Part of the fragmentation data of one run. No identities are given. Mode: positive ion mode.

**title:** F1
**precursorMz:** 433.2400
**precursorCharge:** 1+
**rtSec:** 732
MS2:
m/z 119.0433 (100)
m/z 253.0847 (56)
m/z 283.0811 (57)
m/z 299.0910 (24)
m/z 320.9282 (20)
m/z 322.8757 (14)
m/z 398.2136 (17)
m/z 415.2225 (47)
m/z 416.2049 (65)
m/z 433.2385 (15)

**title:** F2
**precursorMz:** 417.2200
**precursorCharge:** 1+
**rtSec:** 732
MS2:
m/z 119.0853 (100)
m/z 120.0887 (59)
m/z 121.0919 (15)

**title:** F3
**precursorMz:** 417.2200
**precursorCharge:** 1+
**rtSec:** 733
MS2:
m/z 119.0569 (100)
m/z 120.0327 (68)
m/z 121.0073 (20)
m/z 126.9865 (7)
m/z 278.0762 (5)
m/z 279.0920 (7)
m/z 296.1038 (18)
m/z 297.1016 (27)
m/z 399.2219 (30)
m/z 400.2184 (11)

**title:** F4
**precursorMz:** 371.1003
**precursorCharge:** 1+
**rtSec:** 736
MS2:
m/z 91.0573 (14)
m/z 268.9778 (8)
m/z 269.1278 (5)
m/z 285.0091 (100)
m/z 299.0611 (5)
m/z 353.2104 (6)
m/z 355.0693 (40)

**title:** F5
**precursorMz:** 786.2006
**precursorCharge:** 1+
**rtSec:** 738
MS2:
m/z 149.0232 (6)
m/z 184.0730 (100)
m/z 185.0766 (8)
m/z 193.0493 (51)
m/z 769.1743 (11)

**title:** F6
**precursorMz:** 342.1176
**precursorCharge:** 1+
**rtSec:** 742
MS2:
m/z 97.9974 (35)
m/z 132.9963 (100)
m/z 151.0134 (74)
m/z 177.9868 (18)
m/z 193.0434 (22)
m/z 235.0364 (20)
m/z 248.0106 (48)
m/z 266.0513 (33)
m/z 323.1548 (27)
m/z 324.1355 (36)

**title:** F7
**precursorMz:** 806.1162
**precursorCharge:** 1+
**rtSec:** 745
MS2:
m/z 184.0731 (100)
m/z 185.0593 (17)
m/z 197.0707 (7)
m/z 233.0261 (14)
m/z 260.0833 (7)
m/z 568.1334 (26)
m/z 584.1274 (11)
m/z 632.0948 (41)
m/z 708.1245 (13)
m/z 789.0908 (11)

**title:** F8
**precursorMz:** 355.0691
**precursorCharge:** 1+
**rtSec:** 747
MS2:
m/z 215.0444 (8)
m/z 221.1510 (44)
m/z 249.1461 (49)
m/z 285.0098 (28)
m/z 285.1230 (7)
m/z 291.2294 (5)
m/z 319.2241 (100)
m/z 355.0705 (19)

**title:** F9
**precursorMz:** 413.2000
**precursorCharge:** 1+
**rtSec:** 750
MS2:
m/z 119.0420 (5)
m/z 133.0377 (17)
m/z 279.1192 (100)
m/z 395.1883 (21)

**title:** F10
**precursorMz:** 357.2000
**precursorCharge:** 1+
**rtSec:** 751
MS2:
m/z 179.0674 (12)
m/z 217.0410 (7)
m/z 221.1507 (100)
m/z 222.1544 (5)
m/z 249.1456 (60)
m/z 287.0064 (7)
m/z 291.2289 (7)
m/z 319.2235 (71)
m/z 320.2271 (5)
m/z 357.1985 (5)

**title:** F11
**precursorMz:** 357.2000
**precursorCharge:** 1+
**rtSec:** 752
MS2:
m/z 287.1309 (12)
m/z 319.2332 (100)
m/z 320.2224 (26)
m/z 321.2200 (7)

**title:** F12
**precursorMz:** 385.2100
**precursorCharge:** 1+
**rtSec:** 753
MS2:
m/z 249.1456 (23)
m/z 279.1566 (12)
m/z 285.1224 (23)
m/z 331.2238 (6)
m/z 349.2339 (100)
m/z 385.2115 (27)

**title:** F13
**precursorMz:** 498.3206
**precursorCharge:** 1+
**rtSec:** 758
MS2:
m/z 102.1345 (13)
m/z 272.0798 (18)
m/z 273.0817 (25)
m/z 357.2372 (17)
m/z 421.1475 (61)
m/z 422.1645 (100)
m/z 442.2421 (14)
m/z 462.3139 (15)
m/z 480.2535 (76)
m/z 481.3126 (44)

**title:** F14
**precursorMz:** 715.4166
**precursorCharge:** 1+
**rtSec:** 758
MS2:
m/z 106.1296 (5)
m/z 135.0799 (10)
m/z 221.1503 (100)
m/z 249.1448 (39)
m/z 263.0029 (5)
m/z 279.1982 (5)
m/z 415.8358 (5)
m/z 428.7003 (5)
m/z 650.6982 (5)
m/z 674.1084 (5)

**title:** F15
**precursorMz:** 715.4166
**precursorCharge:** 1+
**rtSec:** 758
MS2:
m/z 221.0693 (19)
m/z 249.0801 (13)
m/z 319.1788 (100)
m/z 680.4118 (9)
m/z 697.2991 (12)
m/z 698.3251 (43)

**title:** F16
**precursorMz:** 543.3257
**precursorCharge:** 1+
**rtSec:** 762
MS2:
m/z 495.3032 (49)
m/z 513.3066 (80)
m/z 525.3320 (100)
m/z 526.3154 (8)
m/z 534.8984 (8)

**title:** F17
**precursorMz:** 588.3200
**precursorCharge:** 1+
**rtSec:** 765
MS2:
m/z 133.0646 (11)
m/z 135.0802 (100)
m/z 136.0835 (55)
m/z 173.0958 (9)
m/z 285.1481 (11)
m/z 286.1516 (18)
m/z 287.1544 (10)
m/z 325.1795 (9)
m/z 326.1828 (17)
m/z 327.1855 (14)

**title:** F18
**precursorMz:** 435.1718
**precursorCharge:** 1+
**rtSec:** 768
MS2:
m/z 147.0802 (100)
m/z 283.0516 (26)
m/z 359.1553 (16)
m/z 403.1449 (9)

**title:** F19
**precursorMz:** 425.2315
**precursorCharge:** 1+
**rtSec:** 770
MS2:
m/z 119.0351 (100)
m/z 132.9846 (13)
m/z 141.0046 (7)
m/z 161.0613 (11)
m/z 187.0447 (8)
m/z 215.0479 (25)
m/z 233.0643 (7)
m/z 275.1007 (20)
m/z 291.1147 (20)
m/z 408.3103 (17)

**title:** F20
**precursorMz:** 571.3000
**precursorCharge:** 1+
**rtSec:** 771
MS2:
m/z 135.0091 (60)
m/z 136.0167 (33)
m/z 285.1197 (67)
m/z 286.1269 (91)
m/z 287.1366 (60)
m/z 325.1593 (49)
m/z 326.1573 (97)
m/z 327.1533 (100)
m/z 328.1609 (45)
m/z 329.1807 (36)

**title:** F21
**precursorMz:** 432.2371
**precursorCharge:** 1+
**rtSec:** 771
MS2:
m/z 320.6887 (6)
m/z 322.9601 (5)
m/z 361.2560 (27)
m/z 362.3405 (12)
m/z 386.2730 (5)
m/z 397.2314 (12)
m/z 414.2625 (21)
m/z 415.2205 (100)

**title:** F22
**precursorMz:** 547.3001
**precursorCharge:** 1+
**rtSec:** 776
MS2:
m/z 119.0853 (58)
m/z 133.0645 (11)
m/z 133.0857 (4)
m/z 135.0802 (11)
m/z 207.9978 (12)
m/z 221.1505 (15)
m/z 233.1531 (100)
m/z 269.1273 (9)
m/z 340.2929 (7)
m/z 547.2999 (14)

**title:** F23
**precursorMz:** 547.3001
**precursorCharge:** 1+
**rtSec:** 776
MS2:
m/z 233.1027 (58)
m/z 273.1204 (36)
m/z 427.2418 (23)
m/z 501.2656 (23)
m/z 511.2856 (20)
m/z 512.3013 (21)
m/z 517.2136 (78)
m/z 529.2964 (100)
m/z 530.2625 (76)
m/z 547.2986 (27)

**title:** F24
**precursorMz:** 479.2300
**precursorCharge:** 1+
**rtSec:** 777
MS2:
m/z 133.0644 (57)
m/z 147.0802 (39)
m/z 225.0904 (100)
m/z 226.0938 (100)
m/z 227.1063 (27)
m/z 228.1099 (40)
m/z 405.1724 (25)
m/z 409.1447 (23)
m/z 419.9935 (29)
m/z 461.0579 (29)

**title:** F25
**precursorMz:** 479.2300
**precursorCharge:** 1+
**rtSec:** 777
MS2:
m/z 227.0839 (21)
m/z 228.0768 (23)
m/z 405.2364 (10)
m/z 409.1717 (9)
m/z 423.2172 (11)
m/z 433.3057 (9)
m/z 443.2373 (11)
m/z 461.1918 (100)
m/z 462.1884 (69)
m/z 470.4901 (14)

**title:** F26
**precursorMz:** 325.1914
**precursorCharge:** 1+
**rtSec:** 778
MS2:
m/z 134.9977 (100)
m/z 173.0560 (13)
m/z 269.0929 (61)
m/z 293.1357 (5)
m/z 307.1789 (35)

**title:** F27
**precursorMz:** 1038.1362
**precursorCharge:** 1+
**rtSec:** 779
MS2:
m/z 141.0692 (17)
m/z 168.0557 (9)
m/z 185.0590 (39)
m/z 197.0705 (32)
m/z 233.0261 (76)
m/z 261.0904 (100)
m/z 337.1234 (10)
m/z 736.1893 (17)
m/z 800.1497 (36)
m/z 864.1147 (29)

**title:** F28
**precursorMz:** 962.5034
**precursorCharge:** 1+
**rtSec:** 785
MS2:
m/z 209.0526 (5)
m/z 493.2533 (76)
m/z 777.4130 (100)
m/z 944.5908 (5)
m/z 945.4770 (26)

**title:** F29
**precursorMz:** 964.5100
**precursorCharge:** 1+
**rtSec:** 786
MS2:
m/z 209.1712 (5)
m/z 493.2796 (35)
m/z 494.2562 (58)
m/z 495.3114 (45)
m/z 777.4863 (6)
m/z 778.4644 (42)
m/z 779.4358 (100)
m/z 929.6234 (12)
m/z 946.4844 (11)
m/z 947.5493 (44)

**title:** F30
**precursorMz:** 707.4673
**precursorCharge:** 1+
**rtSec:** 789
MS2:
m/z 103.0388 (10)
m/z 133.0856 (14)
m/z 184.0729 (100)
m/z 185.0765 (18)
m/z 277.2155 (7)

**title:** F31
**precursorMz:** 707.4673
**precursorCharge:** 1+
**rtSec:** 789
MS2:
m/z 184.0138 (17)
m/z 185.0157 (4)
m/z 647.4385 (93)
m/z 689.4817 (6)
m/z 690.4703 (100)

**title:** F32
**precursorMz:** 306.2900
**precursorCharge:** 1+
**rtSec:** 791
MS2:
m/z 122.0516 (16)
m/z 123.0402 (5)
m/z 256.2567 (7)
m/z 257.2567 (100)
m/z 258.2328 (7)
m/z 287.2689 (39)
m/z 306.2907 (9)

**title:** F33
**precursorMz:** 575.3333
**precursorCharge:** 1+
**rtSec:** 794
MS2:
m/z 299.1170 (100)
m/z 301.1213 (13)
m/z 515.2886 (12)
m/z 519.2765 (12)
m/z 529.2783 (13)
m/z 540.3806 (18)
m/z 545.3055 (28)
m/z 557.3356 (58)
m/z 558.3248 (40)
m/z 566.7010 (11)

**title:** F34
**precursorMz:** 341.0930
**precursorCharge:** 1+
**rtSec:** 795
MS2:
m/z 173.0489 (25)
m/z 209.0681 (26)
m/z 281.1132 (19)
m/z 284.1190 (22)
m/z 285.1086 (59)
m/z 295.2340 (12)
m/z 296.1461 (10)
m/z 305.1682 (10)
m/z 322.1904 (16)
m/z 323.1863 (100)

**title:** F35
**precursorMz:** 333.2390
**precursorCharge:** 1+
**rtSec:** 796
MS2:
m/z 233.1036 (92)
m/z 249.1538 (8)
m/z 263.1206 (59)
m/z 277.0987 (14)
m/z 287.1904 (14)
m/z 297.1868 (7)
m/z 303.2067 (23)
m/z 305.1565 (10)
m/z 314.2634 (14)
m/z 315.1894 (100)

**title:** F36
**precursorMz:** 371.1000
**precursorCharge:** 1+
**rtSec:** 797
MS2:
m/z 91.0574 (17)
m/z 268.9780 (9)
m/z 271.1239 (20)
m/z 285.0091 (100)
m/z 299.0602 (5)
m/z 333.2391 (32)
m/z 334.2427 (10)
m/z 339.2272 (9)
m/z 353.2085 (5)
m/z 355.0693 (38)

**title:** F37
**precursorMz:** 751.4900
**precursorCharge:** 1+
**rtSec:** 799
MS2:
m/z 364.2340 (11)
m/z 365.2402 (8)
m/z 387.2727 (5)
m/z 388.2808 (5)
m/z 390.2490 (8)
m/z 391.3398 (6)
m/z 691.4825 (100)
m/z 721.2211 (9)
m/z 733.5019 (9)
m/z 734.4882 (77)

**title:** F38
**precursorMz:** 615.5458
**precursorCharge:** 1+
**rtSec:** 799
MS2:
m/z 256.2631 (15)
m/z 286.2739 (15)
m/z 296.2749 (5)
m/z 300.2702 (5)
m/z 304.2847 (7)
m/z 312.2701 (5)
m/z 329.2843 (13)
m/z 330.2808 (60)
m/z 479.2394 (5)
m/z 615.5476 (100)

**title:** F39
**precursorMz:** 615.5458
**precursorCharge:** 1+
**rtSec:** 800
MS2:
m/z 286.2508 (13)
m/z 304.2605 (10)
m/z 312.2423 (33)
m/z 330.2727 (10)
m/z 433.3627 (18)
m/z 479.2527 (100)
m/z 480.2567 (13)
m/z 585.1470 (15)
m/z 597.2545 (18)
m/z 598.2744 (42)

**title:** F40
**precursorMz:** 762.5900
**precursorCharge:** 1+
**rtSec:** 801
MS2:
m/z 184.0116 (100)
m/z 185.0031 (28)
m/z 185.9895 (11)
m/z 577.5326 (42)
m/z 621.5581 (5)
m/z 727.4606 (5)
m/z 744.3939 (5)
m/z 745.4384 (8)

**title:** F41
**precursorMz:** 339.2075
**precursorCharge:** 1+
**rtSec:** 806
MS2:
m/z 239.0916 (14)
m/z 269.1046 (6)
m/z 277.1310 (8)
m/z 279.1278 (5)
m/z 283.1293 (100)
m/z 295.1554 (19)
m/z 303.2144 (8)
m/z 321.1865 (22)

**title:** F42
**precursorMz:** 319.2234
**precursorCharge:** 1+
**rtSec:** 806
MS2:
m/z 221.1286 (16)
m/z 249.1509 (100)
m/z 263.0999 (5)
m/z 291.2213 (13)
m/z 301.1561 (17)

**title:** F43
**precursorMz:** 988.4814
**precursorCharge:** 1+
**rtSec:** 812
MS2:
m/z 235.0864 (5)
m/z 493.2343 (78)
m/z 519.2339 (62)
m/z 569.3038 (8)
m/z 737.4283 (8)
m/z 803.3638 (57)
m/z 927.8018 (10)
m/z 928.6648 (80)
m/z 970.5300 (10)
m/z 971.5949 (100)

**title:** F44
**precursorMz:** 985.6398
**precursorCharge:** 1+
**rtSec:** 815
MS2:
m/z 121.0644 (10)
m/z 131.0699 (14)
m/z 133.0855 (100)
m/z 147.0800 (9)
m/z 165.0901 (9)
m/z 175.0963 (9)
m/z 177.1122 (16)
m/z 247.2046 (40)
m/z 273.2187 (9)
m/z 291.2309 (53)

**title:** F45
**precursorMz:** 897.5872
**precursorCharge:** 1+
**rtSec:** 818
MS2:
m/z 121.0645 (8)
m/z 131.0700 (15)
m/z 133.0858 (100)
m/z 147.0804 (11)
m/z 165.0909 (11)
m/z 175.0962 (10)
m/z 177.1117 (22)
m/z 247.2053 (39)
m/z 289.2509 (6)
m/z 291.2315 (55)

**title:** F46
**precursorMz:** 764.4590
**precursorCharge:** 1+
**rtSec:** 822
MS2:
m/z 156.9715 (21)
m/z 229.0606 (4)
m/z 271.0021 (48)
m/z 384.9981 (12)
m/z 499.1046 (6)
m/z 623.5105 (8)
m/z 687.3401 (4)
m/z 704.5018 (13)
m/z 729.3489 (100)
m/z 747.5101 (30)

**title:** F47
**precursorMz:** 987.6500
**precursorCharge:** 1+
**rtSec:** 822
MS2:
m/z 121.0646 (12)
m/z 131.0697 (11)
m/z 133.0856 (100)
m/z 134.0894 (16)
m/z 147.0801 (11)
m/z 177.1105 (11)
m/z 247.2052 (42)
m/z 248.2082 (24)
m/z 291.2315 (38)
m/z 292.2344 (29)

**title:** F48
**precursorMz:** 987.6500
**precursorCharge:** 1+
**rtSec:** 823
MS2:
m/z 926.7365 (11)
m/z 927.6251 (96)
m/z 970.5993 (100)

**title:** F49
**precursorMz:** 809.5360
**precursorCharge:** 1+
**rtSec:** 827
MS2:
m/z 121.0646 (8)
m/z 131.0702 (7)
m/z 133.0857 (59)
m/z 147.0803 (7)
m/z 165.0908 (9)
m/z 177.1118 (13)
m/z 184.0730 (100)
m/z 185.0767 (7)
m/z 247.2052 (22)
m/z 291.2313 (41)

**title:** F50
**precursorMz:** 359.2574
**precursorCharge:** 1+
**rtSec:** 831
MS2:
m/z 91.0541 (89)
m/z 93.0699 (83)
m/z 95.0854 (73)
m/z 105.0697 (52)
m/z 117.0697 (53)
m/z 119.0854 (73)
m/z 129.0544 (66)
m/z 131.0853 (74)
m/z 341.2114 (67)
m/z 359.2536 (100)

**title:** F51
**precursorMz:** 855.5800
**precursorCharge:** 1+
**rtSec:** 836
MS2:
m/z 793.6543 (5)
m/z 794.6227 (40)
m/z 795.5708 (100)
m/z 837.5796 (88)
m/z 838.5472 (82)

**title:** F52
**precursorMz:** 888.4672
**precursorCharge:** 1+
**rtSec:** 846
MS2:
m/z 419.2436 (10)
m/z 493.2440 (100)
m/z 569.3054 (7)
m/z 703.3704 (42)
m/z 737.3412 (27)
m/z 777.4169 (76)
m/z 871.5508 (11)

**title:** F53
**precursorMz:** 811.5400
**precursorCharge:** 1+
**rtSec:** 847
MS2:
m/z 103.0388 (7)
m/z 121.0647 (8)
m/z 133.0855 (28)
m/z 147.0801 (7)
m/z 184.0730 (100)
m/z 185.0771 (10)
m/z 247.2046 (18)
m/z 248.2084 (11)
m/z 291.2318 (11)
m/z 292.2343 (7)

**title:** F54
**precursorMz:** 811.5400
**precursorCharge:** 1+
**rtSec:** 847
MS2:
m/z 750.5806 (16)
m/z 751.5289 (100)
m/z 752.2358 (4)
m/z 793.5993 (55)
m/z 794.5228 (96)
m/z 795.2119 (5)

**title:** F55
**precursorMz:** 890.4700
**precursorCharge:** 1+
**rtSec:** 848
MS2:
m/z 493.2542 (32)
m/z 494.2333 (74)
m/z 495.2641 (61)
m/z 704.3664 (19)
m/z 705.4048 (56)
m/z 739.4075 (31)
m/z 778.4874 (27)
m/z 779.4407 (100)
m/z 855.3706 (19)
m/z 873.4568 (29)

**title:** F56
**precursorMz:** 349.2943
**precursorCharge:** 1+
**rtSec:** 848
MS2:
m/z 90.0550 (10)
m/z 131.1065 (29)
m/z 151.0724 (15)
m/z 221.1506 (15)
m/z 233.1505 (100)
m/z 249.1456 (10)
m/z 279.1562 (8)
m/z 279.1925 (24)
m/z 286.2737 (9)
m/z 303.2289 (29)

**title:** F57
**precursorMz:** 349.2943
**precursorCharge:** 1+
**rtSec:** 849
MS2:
m/z 89.0854 (6)
m/z 131.0797 (35)
m/z 149.0920 (4)
m/z 215.1781 (55)
m/z 233.1641 (10)
m/z 273.2246 (100)
m/z 279.1624 (7)
m/z 291.2284 (8)
m/z 303.2154 (9)
m/z 331.2448 (13)

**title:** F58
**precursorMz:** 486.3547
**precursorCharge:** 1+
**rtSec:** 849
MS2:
m/z 121.0284 (8)
m/z 133.0866 (6)
m/z 292.1900 (16)
m/z 304.2832 (5)
m/z 385.2105 (100)
m/z 386.2143 (40)
m/z 450.3261 (19)
m/z 455.2891 (9)
m/z 467.2934 (9)
m/z 468.2938 (5)

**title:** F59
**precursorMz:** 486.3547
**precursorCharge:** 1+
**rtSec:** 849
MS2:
m/z 292.1842 (7)
m/z 385.1682 (27)
m/z 386.1785 (11)
m/z 399.2363 (100)
m/z 413.1855 (5)
m/z 449.3313 (8)
m/z 450.3237 (13)
m/z 467.3443 (5)
m/z 468.3064 (14)
m/z 469.3058 (18)

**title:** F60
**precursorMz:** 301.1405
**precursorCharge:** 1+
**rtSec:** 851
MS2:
m/z 198.9736 (19)
m/z 200.0072 (20)
m/z 201.0591 (25)
m/z 231.0897 (12)
m/z 240.1930 (14)
m/z 245.0625 (33)
m/z 255.1456 (27)
m/z 273.1389 (33)
m/z 282.2462 (19)
m/z 283.1436 (100)

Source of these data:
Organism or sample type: Homo sapiens
Mass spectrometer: LTQ Orbitrap Velos
Preparation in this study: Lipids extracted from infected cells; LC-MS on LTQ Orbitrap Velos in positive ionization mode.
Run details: strain: 2B4; material: cells; treatment: icSARS-CoV delta ORF6 mutant infection; time: 60 h post-infection; method: lipidomics, positive ionization, LTQ Orbitrap Velos; dose: MOI 5
Project: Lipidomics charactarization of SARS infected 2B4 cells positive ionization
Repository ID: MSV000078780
